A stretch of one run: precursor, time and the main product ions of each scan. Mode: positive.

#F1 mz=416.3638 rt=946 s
> 50 %	151.0751
15–50 %	150.0672 / 152.0795 / 191.1054
4–15 %	192.1135 / 416.3648
≤ 4 %	122.0721 / 123.0780 / 135.0804 / 137.0594 / 164.0797 / 173.0935 / 205.1161 / 206.1258

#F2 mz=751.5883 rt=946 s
> 50 %	357.2794
15–50 %	358.2828
4–15 %	149.1342 / 163.1488 / 175.1469 / 195.1385 / 209.1513 / 215.1781 / 243.2081 / 249.1859 / 263.1986 / 321.2584 / 339.2717 / 359.2916

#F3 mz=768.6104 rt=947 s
> 50 %	357.2773
15–50 %	358.2823 / 359.2906
4–15 %	163.1484 / 181.1205 / 184.0747 / 207.1401 / 263.2025 / 275.2005 / 339.2702 / 342.2937 / 597.4886 / 598.4855 / 715.5719

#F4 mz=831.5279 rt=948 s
> 50 %	795.5511
15–50 %	796.5579
4–15 %	437.2652 / 438.2573 / 773.5729 / 797.5571 / 831.5222
≤ 4 %	186.1031 / 210.0758 / 439.1787 / 829.6278

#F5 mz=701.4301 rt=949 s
> 50 %	701.4332
≤ 4 %	123.0397 / 157.1216 / 237.1039 / 309.2236 / 643.5198 / 671.3144 / 671.3576 / 672.3855 / 699.5045 / 699.5451 / 699.5801

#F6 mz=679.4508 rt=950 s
> 50 %	377.2652 / 549.3074 / 605.3742 / 677.5290
15–50 %	378.2709 / 493.2509 / 495.2607 / 550.3164 / 551.3266 / 606.3755 / 607.3829 / 661.4363 / 662.4382 / 663.4448

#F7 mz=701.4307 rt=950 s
> 50 %	701.4294
≤ 4 %	109.1030 / 643.5416 / 671.3760 / 699.5037

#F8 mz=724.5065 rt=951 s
> 50 %	685.4349
15–50 %	686.4368
4–15 %	495.2684 / 549.3121 / 551.3271 / 552.3279 / 605.3715 / 607.3857 / 661.4435 / 662.4398
≤ 4 %	496.2726 / 606.3701 / 608.3895 / 663.4465

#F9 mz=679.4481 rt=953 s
> 50 %	377.2664 / 493.2495 / 495.2631 / 511.2581 / 549.3105 / 551.3308 / 605.3760 / 677.5283
15–50 %	439.2033 / 550.3188 / 567.3178 / 606.3807 / 607.3962 / 661.4458

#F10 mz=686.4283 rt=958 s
> 50 %	686.4378
≤ 4 %	137.1340 / 233.1723 / 263.2420 / 396.1982 / 571.4725 / 575.4935

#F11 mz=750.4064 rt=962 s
> 50 %	709.3780
15–50 %	710.3801 / 711.3874 / 712.3790
4–15 %	148.9973 / 467.2514 / 600.4952 / 621.4849 / 622.4893 / 693.3476 / 694.3543 / 696.3428 / 709.3036 / 747.4906

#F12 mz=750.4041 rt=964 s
> 50 %	709.3801
15–50 %	710.3830 / 711.3782 / 712.3832
4–15 %	148.9959 / 323.1942 / 621.4821 / 622.5012 / 693.3460 / 747.4963
≤ 4 %	713.3812 / 747.4365 / 747.5580 / 750.4114

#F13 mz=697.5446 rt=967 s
> 50 %	697.5389
4–15 %	119.0843 / 215.1766 / 321.2328 / 345.2385 / 414.2927 / 419.2549 / 439.1989 / 495.2728 / 511.2609 / 536.3022 / 627.4760 / 639.4980 / 695.5334

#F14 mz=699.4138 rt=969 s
> 50 %	699.4152
15–50 %	697.5328
4–15 %	147.1170 / 335.2523 / 339.2685 / 414.2971 / 415.3082 / 419.2600 / 427.2546 / 511.2598 / 629.4912 / 696.5286
≤ 4 %	563.3810 / 680.4401

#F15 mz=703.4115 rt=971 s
> 50 %	671.3835 / 700.4178 / 701.4302
15–50 %	672.3858 / 703.4131
4–15 %	483.2294 / 645.3690 / 646.3699 / 673.3845 / 685.3926 / 686.4006 / 699.4240 / 700.3394 / 701.2988

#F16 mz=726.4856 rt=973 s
> 50 %	685.4333
15–50 %	647.4201 / 686.4370
4–15 %	535.2902 / 591.3553 / 592.3645 / 599.5118 / 648.4240 / 687.4430
≤ 4 %	608.3940 / 647.3450 / 649.4158 / 664.4654 / 685.3337

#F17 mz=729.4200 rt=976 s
> 50 %	685.4327 / 686.4407 / 729.4257
15–50 %	687.4389
4–15 %	591.3525 / 592.3679 / 600.5165 / 619.4724 / 620.4679 / 647.4197 / 648.4325 / 649.4339 / 683.4197 / 688.4348

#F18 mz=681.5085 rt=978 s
> 50 %	401.2626 / 495.2628 / 551.3266 / 681.5063
15–50 %	402.2659 / 439.1940 / 496.2605 / 549.3145 / 552.3318 / 607.3889 / 621.4870 / 663.4484 / 664.4597
4–15 %	551.2686

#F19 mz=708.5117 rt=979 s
> 50 %	495.2635 / 551.3268 / 607.3890
15–50 %	439.2018 / 496.2691 / 552.3361 / 597.4852 / 608.3928 / 663.4589
4–15 %	134.9815 / 549.3076 / 553.3368 / 598.4886 / 706.4828

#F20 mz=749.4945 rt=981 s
> 50 %	401.2630 / 681.5039 / 709.3788
15–50 %	148.9958 / 621.4813 / 682.5082 / 710.3793 / 711.3901 / 747.4995
4–15 %	401.2242 / 402.2680 / 599.5063 / 622.4837 / 683.5143

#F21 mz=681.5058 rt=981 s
> 50 %	401.2657 / 681.5059
15–50 %	402.2704
≤ 4 %	125.0225 / 209.0797 / 299.2380 / 401.1708 / 403.2767 / 439.2091 / 495.2680 / 551.3284 / 552.3356 / 579.4848 / 607.3970

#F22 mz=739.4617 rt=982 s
> 50 %	401.2673 / 681.5027 / 682.5087
4–15 %	97.0674 / 253.1463 / 402.2657 / 647.4283 / 681.3863 / 683.5099 / 736.4811 / 736.5536 / 737.4911 / 737.5438
≤ 4 %	89.0601

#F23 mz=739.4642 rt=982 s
> 50 %	401.2651 / 681.5046 / 682.5101
4–15 %	175.0363 / 175.1329 / 223.0808 / 293.1349 / 402.2732 / 407.2008 / 647.4288 / 681.4133 / 683.5250 / 736.5490 / 737.4916

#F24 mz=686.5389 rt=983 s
> 50 %	683.5107 / 686.5407
15–50 %	181.0802 / 323.2529 / 401.2702 / 402.2703 / 403.2680 / 414.2971 / 625.5110 / 627.5189 / 669.4974 / 683.5604 / 684.5155 / 684.5604

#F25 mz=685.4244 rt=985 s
> 50 %	323.2514 / 401.2651 / 402.2689 / 669.5046 / 682.5145 / 683.5280
15–50 %	195.0947 / 209.0712 / 385.2658 / 405.2245 / 414.2964 / 621.4902 / 670.5032 / 683.4038

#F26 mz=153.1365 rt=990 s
> 50 %	153.1380
4–15 %	97.0802 / 98.0861 / 125.1083
≤ 4 %	77.0307

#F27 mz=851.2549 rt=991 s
> 50 %	355.0684
15–50 %	223.0629 / 285.0093 / 299.0618 / 356.0719 / 357.0662 / 359.0276 / 360.0322 / 371.0997 / 429.0901
4–15 %	281.0486 / 372.1041 / 431.0949 / 445.1186

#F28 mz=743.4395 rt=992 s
> 50 %	743.4414
4–15 %	181.0833 / 183.0372 / 237.1211 / 335.2186 / 617.4407 / 621.4808 / 679.5232 / 702.4030 / 740.4836 / 740.5523 / 741.4639 / 741.5552
≤ 4 %	683.4235

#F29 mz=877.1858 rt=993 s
> 50 %	541.1218
15–50 %	433.0731 / 467.1060 / 542.1326 / 543.1133 / 616.1436
4–15 %	136.9995 / 251.1246 / 359.0528 / 360.0605 / 468.1024 / 469.0993 / 541.0546 / 615.1359

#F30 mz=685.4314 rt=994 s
> 50 %	685.4331
≤ 4 %	134.9850 / 181.0825 / 253.1116 / 271.1195 / 301.1530 / 359.2533 / 615.4921 / 669.4977 / 670.5000 / 682.5093 / 682.5778 / 683.4948

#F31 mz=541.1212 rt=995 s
> 50 %	264.2694 / 541.1204
15–50 %	256.2634
4–15 %	123.0422 / 236.2419 / 241.0908 / 252.2687 / 254.2475 / 265.2739 / 282.2781 / 283.2670 / 284.2950 / 299.0692 / 311.2904

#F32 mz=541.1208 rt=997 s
> 50 %	541.1212
15–50 %	256.2653 / 264.2652 / 311.2932
4–15 %	88.0740 / 102.0926 / 123.0390 / 221.1124 / 236.2358 / 252.2690 / 283.2578 / 295.1478 / 302.0616 / 311.1606

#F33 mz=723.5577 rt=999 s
> 50 %	685.4384 / 723.5536
15–50 %	148.9968 / 445.2907 / 551.3275
4–15 %	361.2799 / 446.2973 / 495.2613 / 573.4818 / 595.4633 / 599.5043 / 607.3958 / 686.4349 / 721.4694

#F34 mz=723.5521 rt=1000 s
> 50 %	723.5525
15–50 %	445.2903 / 685.4330
4–15 %	148.9976 / 361.2712 / 446.2924 / 595.4649 / 686.4474 / 721.4753
≤ 4 %	362.2740 / 495.2643 / 551.3297 / 574.4899 / 596.4661

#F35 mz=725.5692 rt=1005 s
> 50 %	685.4344 / 725.5658
15–50 %	686.4388 / 723.5522
4–15 %	148.9954 / 363.2897 / 665.5504 / 687.4295
≤ 4 %	377.2684 / 445.2869 / 495.2651 / 596.4584 / 686.3462 / 723.4858

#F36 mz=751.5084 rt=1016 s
> 50 %	401.2657 / 683.5224
15–50 %	684.5284 / 709.3738
4–15 %	391.2338 / 402.2616 / 403.2778 / 452.2285 / 623.4788 / 685.5261 / 703.5353 / 710.3981 / 711.3945 / 749.4334

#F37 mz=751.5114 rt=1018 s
> 50 %	401.2654 / 683.5211
15–50 %	402.2690 / 684.5222
4–15 %	683.4011 / 685.5308 / 709.3814
≤ 4 %	367.1502 / 401.1971 / 475.2299 / 581.4915 / 623.4965 / 710.3883 / 711.3680

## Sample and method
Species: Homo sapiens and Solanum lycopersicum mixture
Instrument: maXis
Run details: serum percent: 0; extract: 70/30 methanol/water, SPE Oasis HLB; material: mixture of human serum (NIST SRM 1950), human fecal extracts and tomato seedling extract
Dataset: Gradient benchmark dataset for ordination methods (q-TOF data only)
